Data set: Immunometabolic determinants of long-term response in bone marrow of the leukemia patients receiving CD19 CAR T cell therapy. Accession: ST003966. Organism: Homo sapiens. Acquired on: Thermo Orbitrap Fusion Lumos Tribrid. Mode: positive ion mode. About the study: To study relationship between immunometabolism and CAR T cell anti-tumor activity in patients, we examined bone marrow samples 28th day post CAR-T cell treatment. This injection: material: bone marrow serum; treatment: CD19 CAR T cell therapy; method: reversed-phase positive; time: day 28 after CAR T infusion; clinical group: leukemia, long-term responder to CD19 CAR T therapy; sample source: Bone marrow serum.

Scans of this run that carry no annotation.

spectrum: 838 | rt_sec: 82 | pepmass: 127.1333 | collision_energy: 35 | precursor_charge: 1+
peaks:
63.0918,1000
63.0855,145
62.0950,284
62.0885,604
61.0917,138
61.0778,115
59.0731,109
49.9170,105
43.0449,136

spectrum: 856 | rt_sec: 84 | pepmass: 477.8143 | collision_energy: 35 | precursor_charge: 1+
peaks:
262.8781,141
248.9432,116
213.2515,108
170.0997,1000
162.0495,224
126.1361,194
72.0805,130

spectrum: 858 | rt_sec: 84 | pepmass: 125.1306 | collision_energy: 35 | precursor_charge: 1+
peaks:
120.1095,99
61.0916,1000
61.0822,149
58.9712,102
53.9645,102
51.9808,106

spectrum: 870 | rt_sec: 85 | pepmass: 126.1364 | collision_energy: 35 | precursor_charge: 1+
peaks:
81.1340,1000
80.1306,279
63.1012,289
63.0919,25
62.0979,104
62.0884,24

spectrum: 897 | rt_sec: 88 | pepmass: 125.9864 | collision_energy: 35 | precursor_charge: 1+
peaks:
84.9595,29
80.0493,30
69.0334,26
65.0865,118
62.0884,1000
61.0916,296
60.0743,76
58.0697,68
56.9646,28
49.0584,45
48.0743,104
44.0462,77
42.0416,120

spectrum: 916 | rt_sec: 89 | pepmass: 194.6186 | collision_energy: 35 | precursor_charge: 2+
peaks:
274.1872,149
175.1188,969
166.1077,76
158.0921,169
138.0660,161
137.5971,128
133.0857,146
130.0973,99
129.1020,613
116.0704,240
115.0500,95
112.0867,63
89.0595,459
87.0551,312
72.0806,1000
70.0650,469
60.0555,196
55.0541,93

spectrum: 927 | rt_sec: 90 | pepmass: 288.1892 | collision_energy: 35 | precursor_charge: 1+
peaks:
285.7220,309
271.1816,1000
253.1712,559
225.1762,518
210.1515,314
207.1655,535
143.0184,333
138.0275,401
127.1393,521
126.1476,309
126.1360,624
110.1415,359
91.1241,313
87.0313,364
86.0317,286
84.0549,286
69.0333,382
57.0334,305

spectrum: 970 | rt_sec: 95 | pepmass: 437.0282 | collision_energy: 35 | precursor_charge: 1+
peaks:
393.0385,237
277.0640,186
259.0532,350
255.0249,293
241.0234,673
233.0740,497
231.0584,375
230.0520,384
229.0458,295
205.0787,326
187.0018,821
185.9955,525
162.0286,316
161.0224,1000
160.0161,207
134.9995,342
116.9659,575
98.9553,186

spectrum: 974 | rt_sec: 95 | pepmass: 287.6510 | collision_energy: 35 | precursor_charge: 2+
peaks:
388.2299,197
331.2086,261
274.1873,256
270.1787,192
223.1297,136
194.6187,224
175.1189,584
169.0607,432
166.1080,115
158.0924,134
141.0659,216
129.1022,223
115.0502,187
102.0549,138
87.0552,191
84.0443,1000
72.0807,479
70.0651,146

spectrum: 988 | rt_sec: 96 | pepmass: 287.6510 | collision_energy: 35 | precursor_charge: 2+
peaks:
388.2295,188
331.2081,264
274.1867,254
270.1781,199
223.1293,122
194.6183,194
175.1185,576
169.0602,416
158.0919,131
141.0654,221
129.1018,232
116.0702,112
115.0498,204
102.0546,150
87.0549,205
84.0441,1000
72.0805,553
70.0648,151

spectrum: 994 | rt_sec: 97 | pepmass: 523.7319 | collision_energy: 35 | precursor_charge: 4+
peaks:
756.4095,86
617.6189,132
617.2851,404
616.9509,1000
616.6166,882
593.6064,166
593.2720,420
592.9379,411
574.2651,66
573.9310,81
523.7317,276
519.4800,157
519.2294,86
245.0768,392
217.0816,476
199.0712,93
181.0607,152
110.0711,190

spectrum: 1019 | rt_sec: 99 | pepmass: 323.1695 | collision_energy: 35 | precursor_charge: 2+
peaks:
445.2512,832
388.2285,166
201.0864,362
175.1189,321
174.9706,173
173.0916,1000
155.0812,282
149.6348,148
149.6252,308
149.6154,432
149.6050,347
149.5952,214
129.1017,178
116.0703,155
102.0546,728
84.0441,393
72.0805,522
70.0648,164

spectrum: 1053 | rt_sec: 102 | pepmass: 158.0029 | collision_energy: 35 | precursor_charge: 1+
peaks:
125.0020,208
116.9657,131
111.9679,53
106.9915,468
98.9551,73
97.0072,865
95.0851,42
80.9447,222
78.9967,1000
75.9352,49
70.0648,58
63.0018,48
60.9862,240
58.0649,43
57.0696,36
56.9645,57
54.9466,83
43.0177,50

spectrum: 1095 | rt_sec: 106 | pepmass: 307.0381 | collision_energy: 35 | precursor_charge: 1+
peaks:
259.0196,85
213.0138,162
202.9962,907
201.9900,130
200.9838,88
173.9951,938
172.9888,1000
171.9825,485
155.9845,624
154.9782,602
153.9720,285
116.9657,554
105.0481,82
104.0418,85
98.9552,181
80.9447,156
58.0364,437
57.0302,161

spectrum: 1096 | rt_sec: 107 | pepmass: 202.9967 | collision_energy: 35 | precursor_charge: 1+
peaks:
173.9950,76
172.9887,250
171.9825,144
155.9845,44
154.9782,160
153.9720,105
116.9658,1000
102.0910,73
98.9552,351
80.9447,981
64.9500,30
62.0598,29
58.0364,337
57.0302,561
56.9646,37
56.0239,267
55.0540,36
43.0177,45

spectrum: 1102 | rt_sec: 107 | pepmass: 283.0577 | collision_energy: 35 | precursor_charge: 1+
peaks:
283.0576,34
202.9965,35
197.0269,317
196.0204,67
179.0163,1000
178.0100,340
177.0039,84
172.9893,37
161.0056,252
159.9995,232
158.9932,82
150.0150,82
132.0045,279
116.9659,55
113.9939,416
89.0595,59
58.0365,36
56.9646,883

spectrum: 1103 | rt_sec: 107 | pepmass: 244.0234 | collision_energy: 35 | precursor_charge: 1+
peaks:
202.9963,345
201.9900,99
197.0110,188
196.0047,159
173.9951,465
172.9889,710
171.9825,305
155.9846,309
154.9783,480
153.9720,204
140.9886,61
139.9819,404
116.9658,1000
98.9553,420
80.9447,888
58.0365,325
57.0302,247
56.0239,98

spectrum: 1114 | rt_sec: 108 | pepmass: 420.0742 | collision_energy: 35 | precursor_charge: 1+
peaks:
316.0321,153
298.0218,67
211.9910,1000
210.9846,47
193.9804,304
182.9899,39
164.9793,247
163.9729,29
158.9801,38
149.9907,175
148.9844,813
147.9782,88
146.9689,38
130.9738,83
120.9895,140
102.9790,68
101.9727,60
83.9622,40

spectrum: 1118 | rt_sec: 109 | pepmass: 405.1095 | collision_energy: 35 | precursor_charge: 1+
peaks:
301.0687,30
283.0574,388
282.9625,20
265.0470,22
253.9332,65
202.9966,54
197.0269,302
196.0205,28
179.0164,1000
178.0102,120
177.0039,28
161.0057,362
159.9996,100
158.9930,24
113.9941,25
56.9647,58

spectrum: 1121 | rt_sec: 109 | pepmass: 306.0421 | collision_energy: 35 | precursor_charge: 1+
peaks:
202.9962,606
202.0004,464
201.9901,170
173.9951,925
172.9987,559
172.9888,1000
171.9927,698
171.9826,544
170.9861,240
154.9783,128
153.9820,185
153.9720,132
116.9658,384
115.9695,225
98.9553,169
80.9447,176
58.0364,444
57.0301,254

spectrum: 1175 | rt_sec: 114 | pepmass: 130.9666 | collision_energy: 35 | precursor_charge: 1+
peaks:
93.0368,759
75.0259,1000
61.9164,752
60.9055,701

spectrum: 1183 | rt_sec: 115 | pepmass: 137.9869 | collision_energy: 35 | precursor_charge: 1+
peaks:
137.9865,130
114.9706,620
110.0596,27
96.9600,210
95.0853,25
81.0696,49
78.9495,1000
55.9342,38
41.0385,22

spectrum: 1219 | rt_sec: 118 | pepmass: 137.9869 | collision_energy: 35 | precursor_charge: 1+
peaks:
137.9865,111
114.9704,601
110.0598,22
96.9599,211
95.0852,40
81.0695,54
78.9494,1000
67.0540,21
61.9468,27
55.9342,38

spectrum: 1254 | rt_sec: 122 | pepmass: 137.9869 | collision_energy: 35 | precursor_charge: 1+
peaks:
137.9865,120
114.9705,1000
110.0596,38
96.9600,170
95.0852,41
81.0696,76
78.9494,935
67.0539,28
65.0384,24
55.9342,44

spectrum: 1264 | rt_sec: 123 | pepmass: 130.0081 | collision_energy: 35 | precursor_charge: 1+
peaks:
97.0073,986
84.0805,670
84.0441,832
78.9967,1000
64.0077,300
63.9684,365
60.9863,585
41.0384,609

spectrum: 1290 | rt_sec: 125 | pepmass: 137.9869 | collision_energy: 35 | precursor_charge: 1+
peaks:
137.9864,120
114.9705,607
96.9599,218
95.0853,22
81.0695,55
78.9494,1000
67.0540,21
61.9468,24
55.9342,20

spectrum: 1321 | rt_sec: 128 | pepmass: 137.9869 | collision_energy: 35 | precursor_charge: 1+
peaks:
137.9864,134
114.9705,1000
110.0598,28
96.9600,159
95.0852,36
81.0695,62
78.9494,929
67.0540,22
55.9342,29

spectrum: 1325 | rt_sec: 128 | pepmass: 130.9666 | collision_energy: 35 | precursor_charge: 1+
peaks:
93.0363,1000
86.0965,738
84.5366,730
76.3385,712
60.6502,630
53.1250,647
50.7258,810
50.1390,605
47.4537,817
43.4742,669

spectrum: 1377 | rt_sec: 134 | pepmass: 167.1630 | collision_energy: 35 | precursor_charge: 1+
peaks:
167.1624,47
151.0236,33
149.0444,32
139.9817,97
121.1570,61
116.9657,370
115.9695,121
102.9699,80
98.9552,138
97.9590,41
84.9594,1000
80.9447,440
79.9485,146
79.0539,41
64.9498,91
56.9645,187
43.0177,49
42.0337,110

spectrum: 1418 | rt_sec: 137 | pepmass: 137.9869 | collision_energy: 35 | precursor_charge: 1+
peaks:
137.9864,121
114.9704,947
96.9599,167
95.0851,39
92.0492,26
81.0695,49
78.9494,1000
65.0383,24

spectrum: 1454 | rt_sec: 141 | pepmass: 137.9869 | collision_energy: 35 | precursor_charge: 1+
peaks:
137.9864,77
114.9704,355
96.9599,213
81.0696,31
78.9494,1000
55.9343,22

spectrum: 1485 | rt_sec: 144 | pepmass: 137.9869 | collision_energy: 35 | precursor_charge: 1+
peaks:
137.9864,119
114.9705,551
96.9599,190
95.0851,28
81.0695,64
78.9494,1000
55.9344,24
41.0384,21

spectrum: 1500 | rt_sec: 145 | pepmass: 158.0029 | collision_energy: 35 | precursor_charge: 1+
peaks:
139.9818,38
125.0021,200
116.9658,104
115.9696,34
111.9680,78
106.9915,507
98.9552,42
97.0072,839
80.9447,141
79.9485,47
78.9967,1000
70.9415,103
70.0649,42
67.0540,34
63.0019,41
60.9862,246
55.9341,42
54.9466,112

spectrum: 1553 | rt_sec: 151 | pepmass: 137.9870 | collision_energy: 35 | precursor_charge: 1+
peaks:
137.9865,116
114.9705,570
96.9599,183
95.0852,31
81.0695,38
78.9494,1000
61.9468,22
55.9343,32

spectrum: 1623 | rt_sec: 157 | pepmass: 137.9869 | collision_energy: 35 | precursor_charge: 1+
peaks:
137.9864,161
114.9704,1000
110.0598,26
96.9599,161
95.0851,50
92.0573,32
81.0696,72
78.9494,931
67.0539,20
55.9341,41

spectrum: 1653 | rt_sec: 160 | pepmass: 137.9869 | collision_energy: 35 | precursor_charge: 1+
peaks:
137.9864,109
114.9705,595
110.0596,24
96.9599,179
95.0852,35
81.0695,52
78.9494,1000
55.9342,27

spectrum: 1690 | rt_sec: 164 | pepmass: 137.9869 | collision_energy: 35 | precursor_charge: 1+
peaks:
137.9864,87
114.9705,522
96.9600,189
95.0855,41
81.0697,44
78.9495,1000
55.9343,21

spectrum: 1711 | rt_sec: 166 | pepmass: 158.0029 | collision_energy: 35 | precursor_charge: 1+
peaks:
139.9818,31
125.0021,282
116.9658,161
115.9695,33
114.9706,32
111.9679,77
106.9916,262
98.9553,25
97.0072,1000
80.9447,88
79.9486,31
78.9967,457
70.9415,93
70.0648,44
60.9862,90
55.9342,38
54.9467,80
43.0177,37

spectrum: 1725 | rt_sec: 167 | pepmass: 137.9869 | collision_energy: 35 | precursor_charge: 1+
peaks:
137.9864,91
114.9705,575
96.9600,234
95.0851,37
81.0696,65
78.9494,1000
61.9468,26
55.9342,24

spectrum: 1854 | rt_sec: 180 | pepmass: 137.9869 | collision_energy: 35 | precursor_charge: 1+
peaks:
137.9865,151
114.9704,1000
110.0598,21
96.9599,143
95.0852,27
81.0695,68
78.9494,916
67.0540,23
65.0383,21
61.9468,21

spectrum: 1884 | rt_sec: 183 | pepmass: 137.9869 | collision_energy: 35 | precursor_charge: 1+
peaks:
137.9863,99
114.9704,529
96.9599,182
95.0852,31
81.0695,50
78.9494,1000
67.0541,22
55.9342,23

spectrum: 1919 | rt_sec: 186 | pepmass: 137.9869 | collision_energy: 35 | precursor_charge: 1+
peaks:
137.9864,142
114.9704,1000
110.0597,43
96.9599,179
95.0852,36
81.0696,54
78.9494,882
67.0541,33
65.0383,26
55.9342,21

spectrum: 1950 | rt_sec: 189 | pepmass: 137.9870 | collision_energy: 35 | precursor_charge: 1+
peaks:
137.9863,112
114.9704,635
110.0597,22
96.9599,204
95.0852,30
92.0572,26
81.0696,61
78.9494,1000
67.0540,26

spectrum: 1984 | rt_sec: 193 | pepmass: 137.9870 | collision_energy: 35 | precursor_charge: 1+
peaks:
137.9864,120
114.9704,1000
110.0597,27
96.9599,157
95.0852,27
81.0695,72
78.9494,947
65.0385,20
61.9468,27

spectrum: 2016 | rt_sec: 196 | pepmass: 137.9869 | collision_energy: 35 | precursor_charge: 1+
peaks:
137.9864,112
114.9704,577
96.9599,195
95.0852,41
81.0696,68
78.9494,1000
67.0541,22
55.9341,26

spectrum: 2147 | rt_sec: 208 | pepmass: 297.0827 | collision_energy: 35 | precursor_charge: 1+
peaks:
283.0294,243
281.0502,345
266.9983,183
231.0437,85
225.0428,122
218.0187,74
198.0434,69
170.0020,71
164.9941,68
141.9898,80
140.0124,87
135.8744,81
109.1010,77
91.0570,623
73.0465,1000
69.0161,76

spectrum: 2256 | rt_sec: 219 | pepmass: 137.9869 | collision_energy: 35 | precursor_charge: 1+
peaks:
137.9864,152
114.9704,1000
96.9599,167
95.0851,49
81.0695,63
78.9494,834
67.0539,38
61.9469,20

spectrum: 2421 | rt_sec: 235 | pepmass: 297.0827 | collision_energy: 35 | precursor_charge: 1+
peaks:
283.0299,216
281.0505,204
266.9985,279
242.1431,60
225.0423,165
190.2406,69
91.0570,551
73.0465,1000
57.0697,56
47.9878,53

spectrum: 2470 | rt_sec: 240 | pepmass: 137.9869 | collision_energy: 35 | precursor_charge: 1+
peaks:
137.9864,91
114.9704,545
96.9599,217
95.0851,38
81.0695,64
78.9494,1000
67.0540,22
65.0383,22

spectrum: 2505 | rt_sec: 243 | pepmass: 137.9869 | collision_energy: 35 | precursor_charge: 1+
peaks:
137.9864,132
114.9704,708
110.0597,31
96.9599,214
95.0852,34
81.0695,77
78.9494,1000
67.0540,31
61.9468,21

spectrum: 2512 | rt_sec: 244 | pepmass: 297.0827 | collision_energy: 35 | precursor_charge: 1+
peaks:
286.8593,65
283.0295,300
281.0504,251
266.9987,149
227.0216,76
225.0421,190
91.0570,565
76.9167,56
73.0464,1000
60.0842,57

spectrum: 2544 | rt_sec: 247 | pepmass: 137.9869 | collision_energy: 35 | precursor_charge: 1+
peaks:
137.9865,98
114.9704,573
96.9599,197
95.0853,32
81.0695,85
78.9494,1000
67.0539,21

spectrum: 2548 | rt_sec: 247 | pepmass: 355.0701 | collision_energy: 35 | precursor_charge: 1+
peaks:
349.0008,25
286.0098,174
285.0089,71
276.7410,27
269.9778,97
268.9781,43
177.0542,23
120.0805,23
92.0604,91
92.0566,150
91.0570,845
75.0259,29
74.0499,129
74.0461,196
73.0465,1000
72.9904,24
61.0102,51
57.0695,22

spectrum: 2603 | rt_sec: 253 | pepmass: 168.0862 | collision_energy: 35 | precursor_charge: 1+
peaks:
145.1732,26
133.9691,27
122.0871,1000
121.0837,167
116.9658,111
109.0555,40
105.0606,328
104.0571,70
95.0763,35
93.0609,25
80.9447,228
80.0574,49
68.9663,25
64.9499,26
62.0332,25
41.0292,23

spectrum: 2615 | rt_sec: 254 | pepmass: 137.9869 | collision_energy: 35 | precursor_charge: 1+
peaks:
137.9864,99
114.9704,596
110.0597,20
96.9599,206
95.0851,48
81.0695,71
78.9494,1000
67.0539,39

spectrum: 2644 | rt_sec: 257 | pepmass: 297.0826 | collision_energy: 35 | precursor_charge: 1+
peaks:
294.7014,62
283.0296,210
281.0500,268
266.9986,262
237.0115,60
225.0423,102
213.0604,61
160.8969,60
150.1963,58
91.0570,472
79.0978,58
73.0465,1000
59.9266,56
49.9185,50

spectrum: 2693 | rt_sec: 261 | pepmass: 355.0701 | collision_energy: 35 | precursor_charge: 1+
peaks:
286.0096,125
285.0091,69
269.9776,60
268.9778,33
92.0604,86
92.0566,122
91.0570,792
75.0259,29
74.0499,105
74.0461,175
73.0465,1000
62.9896,27
61.0101,53

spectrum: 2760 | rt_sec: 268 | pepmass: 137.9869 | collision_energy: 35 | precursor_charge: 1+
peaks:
137.9863,117
114.9704,577
110.0600,21
96.9599,188
95.0852,43
81.0695,80
78.9494,1000
67.0539,25
41.0384,22

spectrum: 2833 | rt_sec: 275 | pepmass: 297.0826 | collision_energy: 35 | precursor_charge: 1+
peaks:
289.2727,56
283.0299,187
281.0504,187
266.9990,166
265.0204,48
225.0432,87
225.0127,59
166.0642,47
91.0570,466
81.9610,52
79.0540,53
73.0465,1000
69.0695,49
61.0103,59
53.9868,51
50.9372,43

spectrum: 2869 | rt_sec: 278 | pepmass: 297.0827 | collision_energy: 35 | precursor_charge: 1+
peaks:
283.0304,160
281.0506,248
266.9983,241
227.0237,58
225.0424,87
197.9576,62
132.1614,62
109.9625,59
105.0490,57
91.0570,592
73.0465,1000
57.0696,91

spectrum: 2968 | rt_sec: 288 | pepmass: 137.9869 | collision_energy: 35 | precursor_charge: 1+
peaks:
137.9865,128
114.9704,586
110.0599,20
96.9599,214
95.0851,46
81.0695,83
78.9494,1000

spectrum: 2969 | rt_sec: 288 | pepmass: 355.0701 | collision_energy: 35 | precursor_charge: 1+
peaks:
286.0096,174
285.0091,74
269.9777,37
268.9783,40
93.0538,26
92.0604,79
92.0567,144
91.0570,750
75.0434,23
74.0499,105
74.0461,165
73.0465,1000
61.0103,32

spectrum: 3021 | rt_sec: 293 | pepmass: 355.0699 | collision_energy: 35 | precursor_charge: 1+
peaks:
350.1622,30
350.1382,28
286.0093,131
285.0091,95
269.9776,61
268.9775,56
267.9973,31
201.0896,28
92.0603,117
92.0566,150
91.0570,852
86.8703,36
74.0499,96
74.0460,120
73.0465,1000
61.0102,51
54.9214,32
54.0058,29

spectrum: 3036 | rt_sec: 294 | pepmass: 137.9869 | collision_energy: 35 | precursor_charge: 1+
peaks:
137.9863,90
114.9705,514
96.9599,183
81.0696,50
78.9494,1000
61.9468,21

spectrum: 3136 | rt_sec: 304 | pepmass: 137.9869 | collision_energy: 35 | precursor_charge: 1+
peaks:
137.9864,137
114.9704,1000
110.0597,25
96.9600,156
95.0853,28
81.0695,42
78.9494,915
55.9342,32

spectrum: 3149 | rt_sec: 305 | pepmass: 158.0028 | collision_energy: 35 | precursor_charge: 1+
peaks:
125.0021,230
116.9658,122
115.9697,31
111.9680,29
106.9915,280
98.9553,30
97.0072,1000
80.9448,88
78.9967,621
75.9351,34
70.9415,49
70.0648,39
60.9862,131
57.0698,28
55.9341,35
54.9467,48
43.0177,35
41.0384,27

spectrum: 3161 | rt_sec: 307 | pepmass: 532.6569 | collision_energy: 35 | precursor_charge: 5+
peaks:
691.3559,91
662.3834,94
605.5544,98
605.3037,302
605.0530,742
604.8028,1000
604.5522,648
587.5449,115
587.2938,308
587.0433,393
586.7930,274
532.6572,325
529.4559,98
529.2556,117
245.0768,328
217.0819,423
181.0608,121
110.0712,158

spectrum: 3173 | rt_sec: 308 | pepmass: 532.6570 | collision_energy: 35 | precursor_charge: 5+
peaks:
691.3560,89
691.0214,89
605.5533,149
605.3035,287
605.0524,596
604.8018,1000
604.5513,603
587.2932,282
587.0425,408
586.7920,246
572.7878,84
532.6562,304
529.2542,140
245.0766,328
217.0816,449
199.0712,86
181.0606,160
110.0711,141

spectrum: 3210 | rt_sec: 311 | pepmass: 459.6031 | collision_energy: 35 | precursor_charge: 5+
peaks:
616.9506,362
616.6166,432
593.6061,389
593.2722,794
592.9379,1000
574.2650,348
573.9305,432
544.9202,341
501.9059,405
459.6024,477
456.4013,436
456.2008,697
456.0007,658
447.1542,407
245.0767,366
217.0819,370
175.0899,390
110.0711,798

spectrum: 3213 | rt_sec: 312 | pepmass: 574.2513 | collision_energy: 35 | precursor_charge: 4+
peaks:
889.4034,150
888.9028,131
722.3194,135
721.9857,362
721.6514,200
698.6409,152
698.3068,404
697.9727,401
616.6160,112
593.2711,112
592.9370,106
574.2508,1000
245.0765,128
217.0814,162
203.0844,145
175.0894,252
130.0680,109
110.0708,171

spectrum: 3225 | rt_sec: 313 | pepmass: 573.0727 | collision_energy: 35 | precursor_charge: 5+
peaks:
806.4011,137
806.0671,163
805.7333,128
782.7220,162
782.3879,182
782.0536,161
683.8295,233
683.5791,242
683.3281,173
666.3208,100
666.0703,340
665.8198,319
665.5696,284
573.0729,1000
245.0767,125
217.0818,139
175.0899,184
110.0711,137

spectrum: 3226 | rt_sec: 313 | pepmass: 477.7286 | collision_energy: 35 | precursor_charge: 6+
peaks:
662.3837,278
587.2939,570
587.0435,772
586.7928,659
573.0385,307
572.7880,382
572.5375,313
551.0300,372
550.7790,325
518.5187,325
477.7281,478
475.3948,340
475.2276,373
475.0607,1000
474.8938,930
474.7264,961
447.1542,444
110.0710,583

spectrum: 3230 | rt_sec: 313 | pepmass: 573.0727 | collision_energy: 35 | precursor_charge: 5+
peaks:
806.0668,175
805.7327,114
782.7222,121
782.3875,202
782.0530,158
683.8288,207
683.5787,284
683.3271,156
666.3204,134
666.0696,229
665.8192,418
665.5684,288
573.0717,1000
245.0762,140
217.0814,167
203.0842,115
175.0895,222
110.0708,156

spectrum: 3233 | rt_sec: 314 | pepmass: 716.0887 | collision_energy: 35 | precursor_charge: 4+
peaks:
943.4971,55
911.0998,55
887.7560,71
887.4235,69
806.0674,82
805.7325,82
783.0538,66
782.7222,97
782.3882,141
782.0538,103
716.0880,1000
203.0841,53
175.0894,98
149.6196,82
149.6094,88
149.5997,53
130.0680,61
110.0708,73
